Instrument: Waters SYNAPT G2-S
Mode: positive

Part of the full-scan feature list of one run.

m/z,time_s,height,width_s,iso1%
468.283,674,4.5e2,2,-
356.185,674,4.1e2,4,-
1044.556,674,3.6e2,3,-
1076.480,674,3.6e2,4,-
119.084,674,3.3e2,7,-
177.126,674,3.3e2,3,-
1003.607,674,3.0e2,6,-
966.494,674,2.7e2,10,-
576.221,674,2.2e2,8,-
1061.508,675,5.2e2,3,-
115.053,675,4.2e2,11,-
213.161,675,3.6e2,7,-
524.290,675,2.6e2,5,-
541.249,675,2.5e2,4,-
788.886,675,2.4e2,5,-
195.115,675,2.4e2,4,-
1091.477,675,2.2e2,3,-
555.211,675,5.0e2,2,-
464.246,675,4.6e2,3,-
1018.621,675,4.5e2,3,-
201.161,675,3.8e2,10,-
597.234,675,3.2e2,12,-
533.199,675,2.4e2,14,-
189.126,675,2.1e2,9,-
231.172,675,2.1e2,4,-
197.130,676,3.7e2,7,-
229.194,676,3.5e2,4,-
533.207,676,2.9e2,6,-
599.239,676,2.5e2,6,-
1008.103,676,2.5e2,3,-
1071.532,676,2.2e2,4,-
126.020,676,4.9e2,10,-
152.060,676,4.1e2,11,-
1026.046,676,3.9e2,6,-
157.101,676,3.9e2,1,-
129.068,676,3.6e2,6,-
1091.463,676,2.9e2,10,-
216.180,676,2.8e2,6,-
509.243,676,2.8e2,6,-
1057.576,676,2.3e2,3,-
546.230,676,2.2e2,2,-
465.103,676,2.1e2,3,-
145.100,676,5.2e2,7,-
1060.506,676,5.0e2,2,-
171.115,676,4.8e2,5,-
183.114,676,4.6e2,6,-
328.153,676,4.3e2,6,-
185.131,676,4.2e2,9,-
570.237,676,4.1e2,10,-
534.240,676,3.4e2,9,-
342.169,676,3.2e2,10,-
147.115,676,3.1e2,9,-
1034.487,676,2.6e2,7,-
203.140,676,2.5e2,2,-
593.242,676,2.4e2,14,-
227.176,676,2.4e2,8,-
1038.039,676,2.3e2,3,-
243.207,676,2.2e2,3,-
540.237,676,5.1e2,7,-
1026.035,676,5.0e2,4,-
251.615,676,4.8e2,5,-
560.232,676,4.2e2,12,-
142.076,676,3.7e2,12,-
199.146,676,3.7e2,10,-
776.395,676,3.6e2,4,-
965.491,676,3.5e2,10,-
302.138,676,3.4e2,12,-
788.381,676,3.3e2,1,-
168.080,676,3.0e2,1,-
1077.483,676,3.0e2,14,-
1009.097,676,2.7e2,9,-
1051.504,676,2.6e2,1,-
1027.558,676,2.4e2,4,-
1061.526,676,2.4e2,6,68
1090.462,677,5.3e2,2,-
239.176,677,5.1e2,7,-
155.084,677,4.5e2,9,-
131.084,677,4.1e2,4,-
1070.526,677,4.0e2,4,-
1072.527,677,3.7e2,8,64
181.100,677,3.2e2,10,-
173.131,677,3.1e2,4,-
105.069,677,2.9e2,12,-
187.146,677,2.9e2,8,-
118.063,677,2.6e2,2,-
370.199,677,2.6e2,9,-
1029.550,677,2.5e2,5,69
524.259,677,2.3e2,4,-
492.181,677,2.2e2,9,-
165.067,677,4.2e2,10,-
520.196,677,3.8e2,9,-
518.327,677,3.5e2,11,-
133.100,677,3.2e2,5,-
356.188,677,2.7e2,5,-
215.138,677,2.4e2,7,-
272.099,677,2.2e2,5,-
1017.613,677,5.3e2,8,-
1027.544,677,4.6e2,5,-
257.187,677,4.2e2,5,-
145.100,677,4.1e2,6,-
1090.477,677,3.8e2,9,-
503.303,677,3.3e2,10,-
161.131,677,3.2e2,7,-
1019.558,677,2.7e2,4,-
1011.074,677,2.5e2,9,-
1008.598,677,2.5e2,8,-
621.194,677,2.3e2,4,-
1054.490,677,5.2e2,4,-
597.242,677,5.0e2,11,-
1040.535,677,4.7e2,3,-
1072.539,677,3.6e2,7,-
1018.118,677,2.7e2,3,-
528.182,677,2.4e2,4,-
1057.562,677,2.4e2,7,-
167.085,677,2.4e2,6,-
593.249,677,2.3e2,4,-
524.284,679,4.3e2,5,-
1060.527,679,3.8e2,7,-
1027.534,679,3.0e2,5,-
540.259,680,4.5e2,6,-
487.255,680,3.1e2,4,-
1011.570,680,3.1e2,10,-
538.744,680,2.9e2,8,-
268.103,680,2.8e2,6,-
465.204,680,5.3e2,4,-
1091.473,680,3.4e2,7,-
1024.580,680,3.1e2,8,-
508.242,680,3.1e2,13,-
799.378,680,2.9e2,4,-
472.320,680,2.8e2,5,-
464.249,680,2.7e2,5,-
279.611,680,2.3e2,7,-
506.268,680,2.2e2,4,-
368.184,680,5.3e2,8,-
356.182,680,4.5e2,7,-
487.262,680,4.3e2,12,-
213.162,680,4.2e2,4,-
545.264,680,4.0e2,5,-
1070.536,680,3.8e2,2,-
482.211,680,3.5e2,8,-
446.265,680,3.0e2,8,-
1017.623,680,3.0e2,4,-
557.217,680,2.7e2,13,-
521.238,680,2.2e2,10,-
591.247,680,4.4e2,2,-
607.209,680,3.6e2,3,-
542.238,680,3.2e2,12,-
1076.495,680,3.2e2,7,-
1006.627,680,3.1e2,4,45
153.068,680,2.8e2,12,-
788.388,680,2.7e2,4,-
507.341,680,2.3e2,3,-
229.193,680,2.3e2,3,-
1008.105,680,2.1e2,5,-
556.209,681,4.4e2,4,-
507.332,681,3.0e2,5,-
1012.066,681,2.2e2,7,-
1059.523,682,4.6e2,4,-
396.285,682,4.4e2,4,38
197.128,682,2.4e2,3,-
1044.543,683,3.4e2,5,-
591.255,683,3.3e2,4,-
526.247,683,2.8e2,5,-
143.083,683,2.5e2,3,-
502.226,684,3.8e2,2,-
596.202,684,3.0e2,5,-
519.196,684,2.7e2,2,-
168.078,684,2.1e2,1,-
159.113,684,3.1e2,4,-
787.890,684,2.4e2,3,-
595.214,684,2.2e2,1,-
268.103,684,4.2e2,1,-
1055.497,684,3.1e2,8,-
608.207,684,3.7e2,5,-
125.985,684,3.4e2,4,-
297.218,684,3.3e2,3,-
589.183,684,3.1e2,11,-
616.236,684,2.9e2,2,-
1072.535,684,2.6e2,2,-
1059.494,684,2.5e2,2,-
553.160,684,2.1e2,2,-
572.174,685,2.9e2,2,-
593.244,685,2.6e2,3,-
1052.480,685,4.2e2,3,-
555.218,685,3.4e2,10,-
614.171,685,2.5e2,4,-
613.156,685,2.3e2,1,-
612.170,685,5.0e2,3,-
607.215,685,3.2e2,4,-
368.180,685,3.2e2,1,-
1111.462,685,2.2e2,4,-
609.210,685,2.9e2,7,-
599.236,685,2.2e2,8,-
540.239,686,5.2e2,3,27
621.192,686,2.2e2,6,-
537.202,686,2.2e2,2,-
177.127,686,2.5e2,4,-
239.175,686,2.4e2,2,-
465.249,686,2.2e2,7,-
1056.553,686,2.2e2,2,-
485.286,686,2.9e2,3,-
243.172,686,2.7e2,2,-
1056.566,686,2.6e2,4,-
1059.521,686,4.5e2,1,41
560.234,686,3.2e2,4,-
555.213,686,3.2e2,3,-
520.189,687,2.7e2,2,-
1021.547,687,2.9e2,4,-
102.012,687,2.8e2,3,-
573.173,687,2.7e2,3,-
465.206,687,2.2e2,1,-
215.176,687,2.1e2,2,-
612.173,687,2.4e2,2,-
142.964,687,2.6e2,2,-
464.303,688,2.6e2,2,-
1074.474,688,2.1e2,2,-
279.089,688,3.3e2,9,-
1055.522,688,2.6e2,2,-
591.239,688,3.5e2,2,-
517.321,688,3.5e2,2,-
508.238,688,2.2e2,5,-
607.228,688,2.2e2,1,-
98.960,689,3.6e2,2,-
597.244,689,2.3e2,2,-
558.213,689,2.5e2,9,-
517.195,689,2.6e2,2,-
554.217,690,4.3e2,6,-
524.268,690,2.1e2,5,-
540.237,690,2.3e2,5,-
504.272,690,4.1e2,2,-
609.220,694,2.2e2,3,-
1000.590,694,2.2e2,1,-
397.265,695,3.3e2,2,-
115.957,695,3.3e2,1,-
104.008,695,3.0e2,2,-
517.191,696,2.5e2,2,-
466.269,696,4.9e2,1,-
539.257,697,2.1e2,2,-
504.272,697,2.3e2,1,-
131.950,698,2.8e2,1,-
125.985,698,4.0e2,8,-
279.089,698,3.2e2,3,-
483.296,699,5.3e2,3,-
523.281,699,3.5e2,1,-
100.955,699,2.1e2,2,-
486.256,699,2.5e2,2,-
535.205,700,3.5e2,1,-
142.965,701,2.4e2,2,-
104.008,701,2.4e2,9,-
97.968,701,4.2e2,2,-
141.983,701,2.8e2,1,-
517.183,701,2.2e2,3,-
466.284,702,2.8e2,2,-
424.299,702,2.1e2,1,-
115.957,702,3.1e2,1,-
126.971,702,4.2e2,2,-
194.115,703,2.4e2,3,-
371.256,703,3.5e2,3,-
131.929,703,3.3e2,1,-
371.252,703,3.9e2,4,-
98.960,704,4.9e2,5,-
142.965,704,3.1e2,1,-
100.956,707,2.4e2,3,-
522.275,708,2.7e2,2,-
133.927,708,3.7e2,1,-
142.965,708,2.6e2,1,-
125.985,708,3.8e2,1,-
149.022,710,2.1e2,1,-
141.958,710,3.8e2,1,-
172.975,710,2.8e2,4,-
72.936,710,2.4e2,1,-
104.008,711,2.2e2,10,-
482.291,711,4.0e2,1,-
149.022,712,2.4e2,1,-
125.985,712,3.3e2,5,-
465.282,713,3.3e2,4,-
463.207,714,3.7e2,7,-
287.196,714,2.3e2,7,-
168.079,716,5.0e2,7,-
409.287,716,4.9e2,6,-
147.116,716,4.7e2,6,-
299.197,716,4.6e2,6,27
119.084,716,4.6e2,6,-
852.479,716,3.7e2,6,-
417.232,716,3.6e2,6,-
489.227,716,2.7e2,8,-
301.215,716,2.6e2,4,-
229.155,716,2.5e2,5,-
127.053,716,2.2e2,7,-
781.552,718,5.1e2,5,-
167.083,718,4.8e2,5,-
237.161,718,4.2e2,5,-
178.076,718,4.0e2,6,-
409.177,718,3.9e2,6,-
201.162,718,3.8e2,4,-
465.208,718,3.7e2,6,-
195.114,718,3.7e2,6,-
181.098,718,3.6e2,7,-
215.177,718,3.5e2,7,-
223.146,718,3.4e2,6,-
118.064,718,3.3e2,7,-
215.622,718,3.1e2,6,-
908.464,718,3.1e2,5,-
253.193,718,3.0e2,5,-
255.170,718,3.0e2,6,-
187.145,718,2.8e2,7,-
154.076,718,2.8e2,6,-
906.444,718,2.7e2,6,-
505.196,718,2.5e2,7,-
130.076,718,2.4e2,6,-
161.130,718,5.3e2,6,-
408.173,718,4.2e2,7,-
133.099,718,4.1e2,6,-
105.069,718,3.8e2,7,-
485.215,718,3.2e2,5,-
287.198,718,3.1e2,4,-
117.069,718,2.7e2,2,-
393.205,718,2.7e2,7,-
170.107,718,2.4e2,7,-
91.054,718,2.1e2,8,-
485.208,720,3.2e2,5,-
480.167,720,2.9e2,7,-
235.629,720,2.6e2,6,-
343.289,720,2.6e2,3,-
449.241,720,2.1e2,2,-
462.154,720,2.2e2,8,-
172.976,720,2.4e2,1,-
94.965,721,2.2e2,2,-
426.175,721,2.2e2,1,-
279.090,721,3.9e2,3,-
493.235,721,3.0e2,1,-
126.970,722,3.0e2,10,-
115.956,722,2.2e2,3,-
149.022,722,2.5e2,2,-
343.289,722,2.3e2,1,-
241.234,723,2.8e2,3,-
337.252,723,2.5e2,1,-
88.021,723,3.5e2,2,-
500.297,724,2.1e2,3,-
142.965,724,3.1e2,1,-
72.937,724,2.7e2,1,-
125.985,725,2.9e2,2,-
133.928,726,2.2e2,2,-
319.950,726,2.1e2,1,-
115.957,726,2.8e2,2,-
131.929,727,2.6e2,12,-
126.971,727,3.2e2,5,-
344.295,728,2.3e2,5,-
241.232,729,5.1e2,5,-
373.268,730,3.1e2,1,-
355.262,731,2.7e2,3,-
149.022,731,2.6e2,2,-
373.270,731,3.5e2,2,-
133.927,731,2.3e2,5,-
126.971,733,3.1e2,8,-
458.322,733,3.8e2,2,-
139.987,733,3.7e2,7,-
125.985,733,2.9e2,3,-
464.274,733,3.7e2,3,-
494.335,733,2.3e2,1,-
279.090,734,3.9e2,6,-
440.313,734,3.3e2,1,-
472.272,734,2.4e2,1,-
97.968,735,4.9e2,2,-
100.956,735,2.7e2,2,-
458.315,735,2.1e2,2,-
440.310,736,3.4e2,2,-
227.632,736,2.4e2,6,-
472.265,736,5.2e2,6,-
823.527,736,3.4e2,3,-
247.163,736,2.2e2,6,-
218.627,736,2.1e2,4,-
441.224,736,2.1e2,5,-
431.240,737,4.2e2,4,-
355.260,737,3.6e2,7,-
895.511,737,2.8e2,6,-
203.177,739,5.0e2,6,-
665.932,739,4.7e2,3,-
890.583,739,3.3e2,5,89
297.254,739,2.6e2,8,-
163.146,739,2.2e2,7,-
928.086,740,5.3e2,3,33
926.083,740,4.7e2,3,140
341.271,740,4.4e2,6,-
702.928,740,4.4e2,4,-
451.277,740,4.1e2,3,-
135.115,740,3.6e2,7,-
144.090,740,3.4e2,3,-
181.099,740,3.3e2,6,-
665.433,740,3.2e2,5,-
121.100,740,3.1e2,5,-
415.272,740,3.0e2,3,-
311.270,740,2.8e2,3,-
297.217,740,2.8e2,3,-
944.575,740,2.6e2,4,-
415.201,740,2.6e2,7,-
295.238,740,2.4e2,3,-
912.098,740,2.4e2,3,-
460.286,741,5.2e2,3,-
117.069,741,4.7e2,6,-
